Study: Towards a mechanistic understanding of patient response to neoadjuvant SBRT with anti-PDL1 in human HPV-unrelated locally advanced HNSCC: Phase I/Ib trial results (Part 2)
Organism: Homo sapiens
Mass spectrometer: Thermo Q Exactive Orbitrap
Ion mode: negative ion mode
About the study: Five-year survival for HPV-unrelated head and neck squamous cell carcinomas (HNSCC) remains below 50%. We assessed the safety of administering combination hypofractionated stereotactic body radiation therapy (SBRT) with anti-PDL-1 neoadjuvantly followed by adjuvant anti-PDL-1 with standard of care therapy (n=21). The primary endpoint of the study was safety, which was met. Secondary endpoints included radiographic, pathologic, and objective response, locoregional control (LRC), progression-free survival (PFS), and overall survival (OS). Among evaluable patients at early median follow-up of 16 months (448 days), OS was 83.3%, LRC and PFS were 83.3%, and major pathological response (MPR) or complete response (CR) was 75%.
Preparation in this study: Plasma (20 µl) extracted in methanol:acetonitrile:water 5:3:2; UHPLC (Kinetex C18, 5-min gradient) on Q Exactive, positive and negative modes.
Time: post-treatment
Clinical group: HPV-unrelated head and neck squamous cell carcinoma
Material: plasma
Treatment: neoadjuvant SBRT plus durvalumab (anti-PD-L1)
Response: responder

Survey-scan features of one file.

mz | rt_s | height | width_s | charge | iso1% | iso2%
173.029 | 144 | 2.4e4 | 4 | - | - | -
178.036 | 144 | 2.3e4 | 2 | - | - | -
186.005 | 144 | 2.2e4 | 3 | - | - | -
197.065 | 144 | 2.0e4 | 4 | - | - | -
191.020 | 144 | 2.0e4 | 4 | - | - | -
172.070 | 145 | 3.2e4 | 19 | - | - | -
278.116 | 145 | 2.2e4 | 8 | - | - | -
214.109 | 145 | 2.1e4 | 5 | - | - | -
519.390 | 145 | 4.3e4 | 24 | - | - | -
164.082 | 145 | 1.8e4 | 4 | - | - | -
122.071 | 145 | 2.1e4 | 5 | - | - | -
154.027 | 146 | 7.9e4 | 2 | - | - | -
148.070 | 146 | 2.2e4 | 6 | - | - | -
170.071 | 146 | 2.0e4 | 4 | - | - | -
396.348 | 146 | 3.5e4 | 2 | - | - | -
124.027 | 146 | 1.9e4 | 5 | - | - | -
134.893 | 147 | 8.2e4 | 4 | - | - | -
500.278 | 147 | 6.8e4 | 2 | - | - | -
833.518 | 147 | 3.8e4 | 7 | - | - | -
807.504 | 147 | 2.7e4 | 3 | - | - | -
174.049 | 147 | 2.5e4 | 7 | - | - | -
830.591 | 147 | 2.2e4 | 32 | - | - | -
838.560 | 147 | 2.2e4 | 8 | - | - | -
191.093 | 147 | 2.1e4 | 6 | - | - | -
176.093 | 147 | 2.1e4 | 9 | - | - | -
255.100 | 147 | 2.1e4 | 13 | - | - | -
122.054 | 147 | 1.7e4 | 5 | - | - | -
251.201 | 150 | 2.8e4 | 2 | - | - | -
249.053 | 150 | 2.4e4 | 9 | - | - | -
193.038 | 150 | 2.0e4 | 6 | - | - | -
215.104 | 150 | 1.9e4 | 13 | - | - | -
178.036 | 150 | 1.8e4 | 7 | - | - | -
268.059 | 150 | 1.7e4 | 7 | - | - | -
150.041 | 150 | 1.7e4 | 2 | - | - | -
278.079 | 150 | 1.7e4 | 4 | - | - | -
804.575 | 150 | 2.4e4 | 20 | - | - | -
173.029 | 150 | 1.2e4 | 3 | - | - | -
802.560 | 150 | 4.9e4 | 28 | 1 | 51 | -
817.579 | 150 | 4.4e4 | 24 | - | - | -
844.606 | 150 | 4.2e4 | 24 | - | - | -
842.591 | 150 | 3.6e4 | 21 | 1 | 44 | -
125.009 | 150 | 2.3e4 | 4 | - | - | -
100.022 | 150 | 1.9e4 | 5 | - | - | -
127.016 | 150 | 1.8e4 | 4 | - | - | -
859.534 | 150 | 1.8e4 | 3 | - | - | -
143.047 | 150 | 1.8e4 | 8 | - | - | -
311.168 | 150 | 1.7e4 | 2 | - | - | -
211.062 | 150 | 1.6e4 | 3 | - | - | -
174.005 | 150 | 1.5e4 | 9 | - | - | -
150.049 | 151 | 1.8e4 | 3 | - | - | -
189.060 | 151 | 1.7e4 | 18 | - | - | -
213.185 | 151 | 1.5e5 | 2 | - | - | -
819.594 | 152 | 1.8e4 | 2 | - | - | -
154.027 | 152 | 7.7e4 | 2 | - | - | -
181.039 | 152 | 1.8e4 | 9 | - | - | -
170.071 | 152 | 1.8e4 | 23 | - | - | -
196.037 | 152 | 1.7e4 | 7 | - | - | -
186.030 | 152 | 1.7e4 | 5 | - | - | -
228.064 | 152 | 1.7e4 | 4 | - | - | -
168.019 | 152 | 1.5e4 | 7 | - | - | -
126.008 | 152 | 1.5e4 | 2 | - | - | -
179.023 | 152 | 1.4e4 | 4 | - | - | -
275.080 | 152 | 1.3e4 | 7 | - | - | -
169.034 | 153 | 1.4e4 | 12 | - | - | -
154.027 | 154 | 6.2e4 | 7 | - | - | -
114.008 | 154 | 6.1e4 | 9 | - | - | -
115.050 | 154 | 2.0e4 | 11 | - | - | -
105.027 | 154 | 1.9e4 | 8 | - | - | -
186.053 | 154 | 1.5e4 | 4 | - | - | -
110.043 | 154 | 1.4e4 | 9 | - | - | -
139.014 | 154 | 1.3e4 | 4 | - | - | -
476.278 | 154 | 7.6e4 | 5 | 1 | 24 | -
111.055 | 154 | 1.3e4 | 5 | - | - | -
195.054 | 155 | 1.4e4 | 6 | - | - | -
211.062 | 155 | 1.4e4 | 5 | - | - | -
236.057 | 156 | 1.3e4 | 3 | - | - | -
131.060 | 156 | 1.0e4 | 3 | - | - | -
828.575 | 157 | 1.8e4 | 12 | - | - | -
377.289 | 157 | 1.5e4 | 2 | - | - | -
176.093 | 157 | 1.4e4 | 15 | - | - | -
187.098 | 157 | 1.4e4 | 4 | - | - | -
885.550 | 157 | 1.1e5 | 9 | 1 | 52 | 18
126.008 | 157 | 1.4e4 | 3 | - | - | -
284.267 | 157 | 1.4e4 | 7 | - | - | -
175.098 | 157 | 1.4e4 | 4 | - | - | -
520.392 | 157 | 1.3e4 | 4 | - | - | -
226.109 | 157 | 1.2e4 | 6 | - | - | -
253.809 | 158 | 1.5e4 | 5 | - | - | -
247.073 | 158 | 1.4e4 | 4 | - | - | -
192.015 | 158 | 1.1e4 | 3 | - | - | -
139.050 | 158 | 1.1e4 | 3 | - | - | -
175.036 | 158 | 1.1e4 | 4 | - | - | -
203.068 | 159 | 1.2e4 | 9 | - | - | -
241.217 | 159 | 1.6e4 | 3 | - | - | -
366.268 | 159 | 1.6e4 | 19 | - | - | -
141.016 | 159 | 1.5e4 | 4 | - | - | -
122.054 | 159 | 1.4e4 | 12 | - | - | -
188.045 | 159 | 1.2e4 | 6 | - | - | -
838.561 | 159 | 1.2e4 | 4 | - | - | -
377.289 | 160 | 1.4e4 | 3 | - | - | -
186.030 | 160 | 1.3e4 | 4 | - | - | -
557.497 | 160 | 6.7e4 | 2 | - | - | -
191.020 | 161 | 1.2e4 | 5 | - | - | -
198.029 | 161 | 1.2e4 | 4 | - | - | -
329.248 | 161 | 1.6e5 | 2 | - | - | -
134.893 | 161 | 7.7e4 | 4 | - | - | -
835.534 | 161 | 4.4e4 | 4 | - | - | -
818.590 | 161 | 3.7e4 | 21 | 1 | 51 | -
761.581 | 161 | 3.1e4 | 18 | - | - | -
136.890 | 161 | 2.3e4 | 12 | - | - | -
311.168 | 161 | 2.1e4 | 9 | - | - | -
792.531 | 161 | 1.7e4 | 5 | - | - | -
841.578 | 161 | 1.7e4 | 7 | - | - | -
864.575 | 161 | 1.7e4 | 8 | - | - | -
279.111 | 161 | 1.7e4 | 7 | - | - | -
158.911 | 161 | 1.6e4 | 3 | - | - | -
278.116 | 161 | 1.5e4 | 6 | - | - | -
265.148 | 161 | 1.4e4 | 3 | - | - | -
203.093 | 161 | 1.2e4 | 3 | - | - | -
254.116 | 162 | 1.2e4 | 3 | - | - | -
583.512 | 163 | 1.3e5 | 2 | 1 | 41 | -
349.205 | 163 | 6.8e4 | 2 | - | - | -
299.223 | 163 | 5.5e4 | 2 | - | - | -
179.020 | 163 | 1.8e4 | 10 | - | - | -
136.998 | 163 | 1.5e4 | 6 | - | - | -
126.008 | 163 | 1.3e4 | 3 | - | - | -
162.053 | 163 | 1.1e4 | 2 | - | - | -
174.049 | 163 | 1.6e4 | 5 | - | - | -
185.010 | 163 | 1.4e4 | 10 | - | - | -
196.037 | 163 | 1.4e4 | 5 | - | - | -
145.022 | 163 | 1.2e4 | 3 | - | - | -
206.031 | 163 | 1.0e4 | 4 | - | - | -
861.550 | 164 | 3.6e4 | 12 | - | - | -
221.121 | 164 | 1.7e4 | 8 | - | - | -
609.528 | 167 | 9.9e4 | 2 | 1 | 46 | -
375.221 | 167 | 5.9e4 | 2 | - | - | -
325.238 | 167 | 5.0e4 | 2 | - | - | -
315.209 | 167 | 3.2e4 | 2 | - | - | -
255.064 | 167 | 9.9e3 | 5 | - | - | -
261.064 | 167 | 9.1e3 | 3 | - | - | -
211.049 | 167 | 9.0e3 | 4 | - | - | -
862.553 | 167 | 1.8e4 | 12 | - | - | -
150.049 | 167 | 1.1e4 | 2 | - | - | -
110.043 | 167 | 1.2e4 | 5 | - | - | -
145.022 | 167 | 9.4e3 | 3 | - | - | -
453.270 | 168 | 1.2e4 | 5 | - | - | -
241.217 | 168 | 1.2e5 | 2 | - | - | -
828.575 | 169 | 1.2e4 | 7 | - | - | -
178.036 | 169 | 1.1e4 | 4 | - | - | -
114.008 | 170 | 5.8e4 | 8 | - | - | -
887.561 | 170 | 2.7e4 | 9 | - | - | -
325.184 | 170 | 1.7e4 | 18 | - | - | -
164.082 | 170 | 1.5e4 | 12 | - | - | -
230.104 | 170 | 1.3e4 | 4 | - | - | -
136.998 | 170 | 1.3e4 | 2 | - | - | -
100.022 | 170 | 1.2e4 | 4 | - | - | -
149.054 | 170 | 1.1e4 | 4 | - | - | -
762.584 | 170 | 1.1e4 | 4 | - | - | -
127.015 | 170 | 1.5e4 | 6 | - | - | -
109.027 | 170 | 1.4e4 | 11 | - | - | -
209.046 | 170 | 1.3e4 | 2 | - | - | -
192.015 | 170 | 1.3e4 | 3 | - | - | -
198.061 | 170 | 1.3e4 | 3 | - | - | -
449.294 | 171 | 1.7e4 | 6 | - | - | -
214.109 | 171 | 1.6e4 | 22 | - | - | -
854.591 | 171 | 1.5e4 | 5 | - | - | -
265.148 | 171 | 1.3e4 | 8 | - | - | -
174.005 | 171 | 1.2e4 | 6 | - | - | -
196.037 | 171 | 1.1e4 | 4 | - | - | -
305.248 | 172 | 1.0e5 | 2 | 1 | 19 | -
868.607 | 173 | 2.6e4 | 26 | - | - | -
127.014 | 173 | 2.0e4 | 10 | - | - | -
110.043 | 173 | 1.6e4 | 5 | - | - | -
154.027 | 173 | 8.8e4 | 8 | - | - | -
114.008 | 173 | 8.5e4 | 6 | - | - | -
129.045 | 173 | 1.9e4 | 12 | - | - | -
247.073 | 173 | 1.8e4 | 7 | - | - | -
124.998 | 173 | 1.8e4 | 19 | - | - | -
178.049 | 173 | 1.8e4 | 7 | - | - | -
110.023 | 173 | 1.7e4 | 13 | - | - | -
236.057 | 173 | 1.7e4 | 5 | - | - | -
228.064 | 173 | 1.6e4 | 6 | - | - | -
131.060 | 173 | 1.5e4 | 3 | - | - | -
211.049 | 174 | 2.1e4 | 5 | - | - | -
126.008 | 174 | 1.9e4 | 7 | - | - | -
141.029 | 174 | 1.7e4 | 19 | - | - | -
188.033 | 174 | 1.5e4 | 6 | - | - | -
185.070 | 174 | 1.4e4 | 17 | - | - | -
197.065 | 175 | 1.5e4 | 9 | - | - | -
237.064 | 176 | 1.9e4 | 3 | - | - | -
208.050 | 176 | 1.9e4 | 7 | - | - | -
277.095 | 176 | 1.8e4 | 6 | - | - | -
452.278 | 176 | 2.4e4 | 7 | - | - | -
253.809 | 176 | 1.7e4 | 2 | - | - | -
170.071 | 176 | 1.7e4 | 5 | - | - | -
255.064 | 176 | 1.7e4 | 2 | - | - | -
158.911 | 176 | 1.6e4 | 3 | - | - | -
176.093 | 176 | 1.6e4 | 3 | - | - | -
155.001 | 177 | 3.0e4 | 18 | - | - | -
195.054 | 177 | 2.4e4 | 12 | - | - | -
192.015 | 177 | 2.1e4 | 6 | - | - | -
213.041 | 177 | 1.9e4 | 11 | - | - | -
186.030 | 177 | 1.8e4 | 9 | - | - | -
115.050 | 177 | 1.6e4 | 4 | - | - | -
199.045 | 177 | 1.6e4 | 7 | - | - | -
478.294 | 177 | 4.6e4 | 6 | - | - | -
136.890 | 177 | 2.0e4 | 5 | - | - | -
278.116 | 177 | 1.9e4 | 16 | - | - | -
467.286 | 177 | 1.8e4 | 2 | - | - | -
226.061 | 177 | 1.7e4 | 14 | - | - | -
291.111 | 177 | 1.5e4 | 3 | - | - | -
160.910 | 177 | 1.4e4 | 3 | - | - | -
331.264 | 178 | 1.1e5 | 2 | - | - | -
253.217 | 178 | 4.2e4 | 2 | - | - | -
235.037 | 179 | 2.5e4 | 14 | - | - | -
232.037 | 179 | 2.4e4 | 13 | - | - | -
236.057 | 179 | 1.9e4 | 2 | - | - | -
197.065 | 179 | 1.6e4 | 2 | - | - | -
114.008 | 180 | 9.2e4 | 2 | - | - | -
175.037 | 180 | 2.1e4 | 3 | - | - | -
168.019 | 180 | 2.0e4 | 2 | - | - | -
214.048 | 180 | 2.0e4 | 4 | - | - | -
205.026 | 180 | 1.9e4 | 3 | - | - | -
174.005 | 180 | 1.8e4 | 7 | - | - | -
231.042 | 180 | 1.7e4 | 3 | - | - | -
122.054 | 181 | 2.0e4 | 6 | - | - | -
840.576 | 181 | 6.2e4 | 10 | - | - | -
534.409 | 181 | 3.8e4 | 9 | - | - | -
826.560 | 181 | 3.5e4 | 17 | - | - | -
268.095 | 181 | 2.2e4 | 4 | - | - | -
127.016 | 181 | 2.2e4 | 10 | - | - | -
228.063 | 181 | 2.0e4 | 6 | - | - | -
114.008 | 182 | 8.1e4 | 2 | - | - | -
247.048 | 182 | 2.6e4 | 5 | - | - | -
182.034 | 182 | 2.5e4 | 11 | - | - | -
279.075 | 182 | 2.5e4 | 10 | - | - | -
198.061 | 182 | 2.4e4 | 9 | - | - | -
100.022 | 182 | 2.3e4 | 7 | - | - | -
124.027 | 182 | 2.2e4 | 9 | - | - | -
175.049 | 182 | 2.1e4 | 2 | - | - | -
141.029 | 182 | 2.0e4 | 4 | - | - | -
191.020 | 182 | 1.8e4 | 6 | - | - | -
311.295 | 183 | 8.1e4 | 4 | - | - | -
198.029 | 183 | 2.3e4 | 8 | - | - | -
221.121 | 183 | 2.1e4 | 11 | - | - | -
192.015 | 183 | 1.8e4 | 4 | - | - | -
172.070 | 184 | 3.3e4 | 2 | - | - | -
278.079 | 184 | 2.4e4 | 6 | - | - | -
109.027 | 184 | 2.4e4 | 14 | - | - | -
92.013 | 184 | 2.4e4 | 12 | - | - | -
191.093 | 184 | 2.2e4 | 19 | - | - | -
214.060 | 184 | 2.0e4 | 3 | - | - | -
160.910 | 184 | 1.9e4 | 2 | - | - | -
288.778 | 184 | 1.9e4 | 2 | - | - | -
198.065 | 185 | 2.2e4 | 15 | - | - | -
301.238 | 185 | 1.5e5 | 3 | - | - | -
114.008 | 185 | 1.0e5 | 3 | - | - | -
351.221 | 185 | 1.5e5 | 3 | 1 | 18 | -
154.027 | 185 | 1.1e5 | 9 | - | - | -
143.048 | 185 | 2.8e4 | 13 | - | - | -
149.009 | 186 | 1.3e5 | 47 | - | - | -
98.035 | 186 | 1.2e5 | 38 | - | - | -
114.008 | 186 | 1.2e5 | 4 | - | - | -
123.006 | 186 | 8.4e4 | 48 | - | - | -
96.019 | 186 | 8.2e4 | 39 | - | - | -
109.998 | 186 | 8.1e4 | 39 | - | - | -
126.030 | 186 | 6.4e4 | 19 | - | - | -
164.033 | 186 | 5.9e4 | 45 | - | - | -
99.990 | 186 | 5.2e4 | 14 | - | - | -
150.017 | 186 | 4.1e4 | 48 | - | - | -
117.032 | 186 | 3.5e4 | 21 | - | - | -
196.038 | 186 | 3.2e4 | 13 | - | - | -
176.093 | 186 | 3.0e4 | 7 | - | - | -
152.009 | 186 | 2.9e4 | 14 | - | - | -
166.025 | 186 | 2.8e4 | 15 | - | - | -
203.068 | 186 | 2.8e4 | 3 | - | - | -
104.000 | 186 | 2.6e4 | 5 | - | - | -
145.022 | 186 | 2.5e4 | 13 | - | - | -
236.057 | 186 | 2.5e4 | 3 | - | - | -
129.045 | 187 | 2.6e4 | 13 | - | - | -
191.020 | 187 | 2.0e4 | 3 | - | - | -
537.488 | 187 | 7.4e4 | 3 | - | - | -
224.093 | 187 | 4.5e4 | 20 | - | - | -
249.053 | 187 | 3.6e4 | 10 | - | - | -
147.019 | 187 | 3.3e4 | 23 | - | - | -
134.018 | 187 | 3.1e4 | 14 | - | - | -
255.063 | 187 | 3.1e4 | 13 | - | - | -
211.062 | 187 | 2.9e4 | 14 | - | - | -
213.041 | 187 | 2.6e4 | 4 | - | - | -
164.057 | 187 | 2.6e4 | 5 | - | - | -
193.051 | 187 | 2.5e4 | 6 | - | - | -
189.060 | 187 | 2.5e4 | 12 | - | - | -
256.059 | 187 | 2.3e4 | 4 | - | - | -
136.998 | 187 | 2.2e4 | 17 | - | - | -
205.026 | 188 | 2.3e4 | 4 | - | - | -
197.021 | 188 | 4.9e4 | 46 | - | - | -
188.045 | 188 | 3.2e4 | 13 | - | - | -
415.307 | 188 | 3.0e4 | 1 | - | - | -
168.019 | 188 | 3.0e4 | 13 | - | - | -
127.016 | 188 | 2.5e4 | 7 | - | - | -
226.060 | 188 | 2.3e4 | 6 | - | - | -
214.048 | 188 | 1.9e4 | 7 | - | - | -
365.264 | 188 | 1.3e5 | 9 | - | - | -
80.024 | 188 | 1.3e5 | 10 | - | - | -
136.890 | 188 | 9.0e4 | 2 | - | - | -
115.014 | 188 | 8.8e4 | 6 | - | - | -
509.361 | 188 | 6.3e4 | 4 | - | - | -
140.009 | 188 | 5.1e4 | 48 | - | - | -
400.297 | 188 | 5.1e4 | 2 | - | - | -
139.025 | 188 | 5.0e4 | 14 | - | - | -
288.778 | 188 | 4.6e4 | 3 | - | - | -
443.356 | 188 | 3.8e4 | 2 | - | - | -
325.184 | 188 | 3.3e4 | 17 | - | - | -
191.093 | 188 | 2.8e4 | 3 | - | - | -
174.017 | 188 | 2.6e4 | 14 | - | - | -
139.014 | 188 | 2.5e4 | 3 | - | - | -
158.911 | 188 | 2.5e4 | 3 | - | - | -
193.072 | 188 | 2.5e4 | 4 | - | - | -
170.071 | 188 | 2.4e4 | 3 | - | - | -
181.035 | 188 | 2.4e4 | 3 | - | - | -
91.005 | 189 | 2.6e4 | 13 | - | - | -
186.030 | 189 | 2.1e4 | 3 | - | - | -
122.022 | 191 | 3.6e4 | 31 | - | - | -
110.023 | 191 | 2.1e4 | 9 | - | - | -
236.032 | 191 | 2.0e4 | 2 | - | - | -
215.104 | 191 | 2.4e4 | 12 | - | - | -
533.406 | 192 | 1.2e5 | 8 | - | - | -
103.013 | 192 | 5.3e4 | 3 | - | - | -
367.261 | 192 | 4.8e4 | 10 | - | - | -
311.168 | 192 | 4.5e4 | 11 | - | - | -
172.070 | 192 | 3.9e4 | 6 | - | - | -
391.316 | 192 | 3.8e4 | 8 | - | - | -
840.576 | 192 | 3.6e4 | 11 | - | - | -
391.305 | 192 | 3.4e4 | 5 | - | - | -
278.116 | 192 | 2.9e4 | 6 | - | - | -
291.111 | 192 | 2.1e4 | 2 | - | - | -
154.027 | 192 | 1.5e5 | 12 | - | - | -
114.008 | 192 | 1.5e5 | 3 | - | - | -
156.056 | 192 | 1.2e5 | 49 | - | - | -
193.039 | 192 | 4.6e4 | 17 | - | - | -
185.010 | 192 | 4.1e4 | 43 | - | - | -
198.029 | 192 | 3.9e4 | 36 | - | - | -
228.088 | 192 | 3.7e4 | 48 | - | - | -
213.041 | 192 | 3.4e4 | 18 | - | - | -
174.049 | 192 | 3.4e4 | 3 | - | - | -
127.016 | 192 | 3.3e4 | 4 | - | - | -
145.022 | 192 | 3.2e4 | 5 | - | - | -
186.053 | 192 | 3.2e4 | 15 | - | - | -
193.051 | 192 | 3.1e4 | 6 | - | - | -
188.033 | 192 | 3.0e4 | 29 | - | - | -
203.068 | 192 | 2.8e4 | 9 | - | - | -
174.005 | 192 | 2.7e4 | 8 | - | - | -
191.020 | 192 | 2.7e4 | 7 | - | - | -
253.048 | 192 | 2.5e4 | 5 | - | - | -
262.048 | 192 | 2.4e4 | 5 | - | - | -
198.061 | 192 | 2.4e4 | 3 | - | - | -
120.032 | 192 | 2.3e4 | 6 | - | - | -
114.018 | 192 | 2.3e4 | 2 | - | - | -
254.043 | 192 | 2.3e4 | 4 | - | - | -
119.043 | 193 | 5.8e4 | 39 | - | - | -
146.018 | 193 | 4.9e4 | 47 | - | - | -
182.034 | 193 | 3.1e4 | 12 | - | - | -
255.063 | 193 | 2.9e4 | 5 | - | - | -
209.046 | 193 | 2.4e4 | 6 | - | - | -
276.064 | 193 | 2.2e4 | 4 | - | - | -
197.070 | 193 | 2.1e4 | 3 | - | - | -
114.008 | 194 | 1.3e5 | 5 | - | - | -
151.025 | 194 | 1.3e5 | 49 | - | - | -
199.025 | 194 | 4.1e4 | 46 | - | - | -
187.045 | 194 | 3.7e4 | 48 | - | - | -
236.057 | 194 | 2.3e4 | 5 | - | - | -
175.037 | 194 | 2.2e4 | 5 | - | - | -
172.014 | 194 | 1.9e4 | 2 | - | - | -
121.022 | 196 | 1.0e5 | 48 | - | - | -
166.025 | 196 | 3.1e4 | 5 | - | - | -
121.998 | 196 | 1.4e5 | 24 | - | - | -
81.044 | 196 | 6.1e4 | 49 | - | - | -
157.038 | 196 | 4.6e4 | 45 | - | - | -
109.014 | 196 | 4.1e4 | 25 | - | - | -
105.027 | 196 | 3.7e4 | 27 | - | - | -
124.998 | 196 | 3.3e4 | 29 | - | - | -
90.016 | 196 | 2.5e4 | 5 | - | - | -
214.060 | 196 | 2.2e4 | 7 | - | - | -
180.018 | 196 | 2.1e4 | 3 | - | - | -
105.044 | 197 | 1.6e5 | 49 | - | - | -
84.027 | 197 | 9.6e4 | 44 | - | - | -
134.071 | 197 | 9.2e4 | 48 | - | - | -
85.003 | 197 | 4.8e4 | 48 | - | - | -
187.081 | 197 | 4.0e4 | 46 | - | - | -
253.809 | 197 | 3.5e4 | 39 | - | - | -
100.003 | 197 | 3.3e4 | 32 | - | - | -
231.063 | 197 | 3.3e4 | 45 | - | - | -
104.000 | 197 | 2.7e4 | 11 | - | - | -
291.111 | 197 | 2.6e4 | 5 | - | - | -
83.000 | 197 | 2.4e4 | 3 | - | - | -
160.910 | 197 | 2.1e4 | 3 | - | - | -
190.036 | 197 | 1.6e5 | 38 | - | - | -
82.016 | 197 | 1.6e5 | 47 | - | - | -
160.062 | 197 | 1.5e5 | 49 | - | - | -
146.071 | 197 | 1.3e5 | 50 | - | - | -
